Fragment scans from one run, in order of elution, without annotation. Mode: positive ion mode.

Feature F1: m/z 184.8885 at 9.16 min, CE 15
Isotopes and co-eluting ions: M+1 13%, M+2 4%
>50%: 102.0004,127.0543,142.0567,146.0833,147.0808,158.0951,165.9774

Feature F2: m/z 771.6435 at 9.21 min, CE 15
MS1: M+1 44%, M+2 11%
>50%: 771.6399
<15%: 158.9660,226.9470,228.0207,258.9166,319.9285,347.7822,429.2299,472.2886,489.3783,489.3905,521.4554,531.8610,543.4434,598.0737,605.4470,609.5787,610.7396,628.5286,658.5932,679.5020,731.6238

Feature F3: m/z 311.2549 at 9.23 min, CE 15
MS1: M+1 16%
>50%: 284.7976,311.2575
15-50%: 105.0802,126.9387,135.9684,141.1844,156.1336,157.8464,160.0926,165.9858,170.9825,177.8828,188.0049,190.0222,198.0218,198.8980,206.7631,222.7610,274.0965,280.1148,303.1599,306.3707

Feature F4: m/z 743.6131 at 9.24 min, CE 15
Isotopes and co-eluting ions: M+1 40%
>50%: 743.6137
<15%: 224.9020,340.9383,439.3798,443.2125,462.0118,462.3642,465.3891,470.7454,487.3784,513.8071,517.4279,577.5262,580.5341,599.4911,603.0598,608.8270,622.7863,660.6433,689.6509,714.4430,716.0792

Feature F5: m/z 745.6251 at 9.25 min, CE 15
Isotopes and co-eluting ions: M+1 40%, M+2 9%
>50%: 745.6255
<15%: 105.0720,108.1290,169.1054,200.9530,233.0900,265.2492,273.0312,416.3403,425.2978,457.8794,468.4076,494.7355,520.4326,558.7330,588.9149,609.7994,637.1825,660.4869,665.0251,684.8154,698.4979

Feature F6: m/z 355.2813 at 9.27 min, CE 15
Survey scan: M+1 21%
>50%: 355.2813
<15%: 103.0744,110.0969,135.0824,176.1299,213.1136,214.1566,217.0856,232.1588,255.1537,255.8676,264.0323,264.7163,285.1880,286.0125,311.2220,313.2193,314.2840,315.1531

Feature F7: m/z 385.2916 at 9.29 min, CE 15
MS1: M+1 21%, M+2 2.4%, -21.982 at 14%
>50%: 385.2917
<15%: 105.0381,111.1352,120.0850,174.8005,184.8890,229.9765,274.8160

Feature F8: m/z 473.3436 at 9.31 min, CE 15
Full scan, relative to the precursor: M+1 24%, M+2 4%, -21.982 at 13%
>50%: 473.3451
<15%: 119.0596,135.0047,145.0997,156.9861,192.1801,199.0334,209.0085,268.8493,331.1717,347.7847,353.2641,362.7961,365.2067,366.8565,373.6542,378.9859,383.0874,391.1975,393.9644,405.2701,429.7310

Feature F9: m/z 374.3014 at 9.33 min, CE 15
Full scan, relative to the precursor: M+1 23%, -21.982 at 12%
>50%: 148.1111,199.0600,223.0732,240.9157,241.0446,244.8889,267.0041,268.1568,283.1727,317.0835,337.2097,374.2993
15-50%: 184.8941,203.1279,234.0837,238.1405,268.0193

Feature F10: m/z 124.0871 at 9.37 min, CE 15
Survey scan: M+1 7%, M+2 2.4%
>50%: 109.0513,109.0684,124.0869
15-50%: 100.1344,101.0557,104.0948,105.0715,106.9490,113.0053,117.9451,119.8331,122.1269

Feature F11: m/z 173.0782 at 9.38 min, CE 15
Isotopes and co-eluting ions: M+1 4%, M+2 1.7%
>50%: 117.0718,128.0578,130.0692,130.1375,132.0790,143.0742,144.0826,145.0859,147.1180,158.0695,158.0956
15-50%: 130.0630

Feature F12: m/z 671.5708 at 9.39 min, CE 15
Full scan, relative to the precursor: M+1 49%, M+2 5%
>50%: 671.5728
15-50%: 267.1225
<15%: 190.1713,286.2559,303.2349,322.1092,323.1876,344.8048,363.2156,383.8020,416.1782,461.3344,467.2260,527.2893,527.3080,528.3178,530.6918,534.2221,561.9242,580.3046,606.1082,635.6200

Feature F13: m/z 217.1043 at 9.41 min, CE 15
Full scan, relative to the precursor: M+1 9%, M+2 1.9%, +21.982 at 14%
>50%: 134.0838,143.0748,217.1048
15-50%: 102.0469,117.0709,127.0519,146.9390,147.1000,158.0947,173.2162,177.0513,190.0754,200.1157,204.0786

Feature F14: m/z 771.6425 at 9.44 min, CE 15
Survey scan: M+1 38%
>50%: 771.6431
<15%: 355.3854,391.9410,431.7531,465.3959,467.4015,489.3832,493.4322,529.4078,543.4351,543.4470,544.4406,563.3530,566.6754,604.0363,626.5269,654.0528,665.9203,672.9960,675.4797,680.0345,740.5259

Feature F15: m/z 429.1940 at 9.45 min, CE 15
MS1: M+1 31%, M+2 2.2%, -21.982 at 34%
>50%: 429.1902
15-50%: 146.8318,158.9607,205.9486,226.9449,244.8396,311.2891,311.2977,321.1364,355.1880,356.1340,380.8746,382.9965,387.2349,404.2112,413.2692
<15%: 158.0316,161.0177,221.0573,319.2804,328.2244,345.8381

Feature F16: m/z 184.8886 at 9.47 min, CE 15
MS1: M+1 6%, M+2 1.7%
>50%: 118.0651,152.0629,171.1028,172.0982
15-50%: 133.0684,167.0491

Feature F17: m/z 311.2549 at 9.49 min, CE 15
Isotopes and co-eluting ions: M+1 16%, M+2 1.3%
>50%: 311.2526
15-50%: 183.7779,185.0929
<15%: 116.8854,122.8712,125.0229,132.0844,151.9740,153.9988,173.7846,217.8197,238.8003,248.1162,249.2934,250.1585,250.7812,258.3118,274.1138,296.7404,298.1333,307.8284,308.7026

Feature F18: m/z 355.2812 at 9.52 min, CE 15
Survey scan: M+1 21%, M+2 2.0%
>50%: 355.2805
<15%: 103.0785,104.0771,106.0659,120.0803,145.0756,169.0962,230.1342,232.9852,246.1493,254.1390,254.8630,256.1288,257.7802,262.9814,272.9647,287.2514,296.2909,313.2003,337.1817,352.0009

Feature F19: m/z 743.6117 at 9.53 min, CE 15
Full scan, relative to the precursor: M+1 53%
>50%: 743.6144
<15%: 123.1180,138.8245,265.2608,439.3805,440.3823,461.3590,465.3941,466.2473,466.4053,485.4170,487.3656,487.3729,488.3866,489.3855,577.5042,577.5173,578.5267,599.4904,600.5093,663.7562,688.0817

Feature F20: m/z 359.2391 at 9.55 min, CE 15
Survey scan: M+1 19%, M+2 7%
>50%: 359.2388
<15%: 194.0772,205.0102,252.1776,269.1118,290.1455,318.1229,319.1608,334.0709

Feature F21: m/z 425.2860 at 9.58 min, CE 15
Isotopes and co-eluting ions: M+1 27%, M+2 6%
>50%: 425.2888
15-50%: 125.0571,136.8744,145.1004,167.1039,199.0351,218.0232,265.1824,293.0600,323.2468,381.1053,386.0979,397.4236
<15%: 184.8891,238.1133,291.8889,297.7089,324.7127,344.8473,357.1414,359.1554,410.0378

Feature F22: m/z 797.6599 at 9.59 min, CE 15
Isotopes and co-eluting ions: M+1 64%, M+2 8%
>50%: 797.6589
<15%: 123.0805,137.1337,252.8759,320.8583,383.1818,384.4632,414.4777,426.8051,481.2392,493.4240,517.4111,518.4287,549.4859,583.4678,609.5751,674.8632,730.3839,744.9636,754.5245,765.4860,783.6875

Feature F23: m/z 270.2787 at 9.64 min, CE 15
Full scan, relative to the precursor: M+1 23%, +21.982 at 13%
>50%: 104.9423,110.0713,118.0661,144.0801,147.0809,157.0633,159.0927,160.1163,161.1171,182.0663,186.1185,197.0668,213.1080,214.1407,270.2765
15-50%: 188.1189,189.1120,214.1312,230.1432,250.0657

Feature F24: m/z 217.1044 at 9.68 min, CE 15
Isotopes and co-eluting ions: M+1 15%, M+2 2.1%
>50%: 134.0835,135.0909,146.0943,148.0952,150.1100,175.1343,177.0486,177.1162,200.0598,217.1066
15-50%: 105.0357,115.0544,120.0539,128.0597,134.0974,135.9279,161.1071,162.1327,163.0858

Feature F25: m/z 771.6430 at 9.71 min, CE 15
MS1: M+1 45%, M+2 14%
>50%: 771.6435
<15%: 123.1170,441.1596,458.2899,459.7379,463.3652,466.3997,488.3763,488.3880,489.3873,507.4355,515.4126,521.4461,521.4637,528.6555,566.5109,626.5154,627.5167,631.0493,689.8060,691.8320,751.1263

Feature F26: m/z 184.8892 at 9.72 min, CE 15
>50%: 101.0404,145.0776,147.0066,155.0709
15-50%: 113.0713,157.9317

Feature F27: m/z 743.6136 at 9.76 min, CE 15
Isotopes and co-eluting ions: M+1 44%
>50%: 743.6127
<15%: 127.1094,131.0393,196.8046,266.1700,324.7051,374.1827,408.1801,435.3605,440.3781,461.3524,465.3855,465.3969,465.9768,487.3668,488.3760,569.6539,577.5217,578.5217,593.5731,610.7741,652.9017

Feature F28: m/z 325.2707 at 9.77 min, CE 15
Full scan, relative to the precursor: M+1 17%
>50%: 325.2664,325.2746
15-50%: 121.0906,132.8290,147.0883,147.9735,177.1137,184.8927,319.1785
<15%: 172.0060,184.8871,211.8516,238.1598,244.1540,252.8416,269.1724,308.8604

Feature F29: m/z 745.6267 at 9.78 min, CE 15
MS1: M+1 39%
>50%: 745.6193,745.6309
<15%: 149.1334,284.8966,335.8218,342.3625,394.3119,430.2659,461.3489,462.3659,464.1791,466.3958,467.4008,575.3503,579.5220,584.0563,601.5065,697.5273,705.2195,706.5784,719.0533,743.6024

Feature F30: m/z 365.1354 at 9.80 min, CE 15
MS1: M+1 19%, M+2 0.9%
>50%: 105.0694,124.0844,126.9854,168.0931,229.9778,235.0864,294.1073,327.8426,346.2332,350.2320,365.1388
15-50%: 157.0883,184.8899,186.8975,222.9068,300.1621,305.2622

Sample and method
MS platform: Waters SYNAPT G2-S
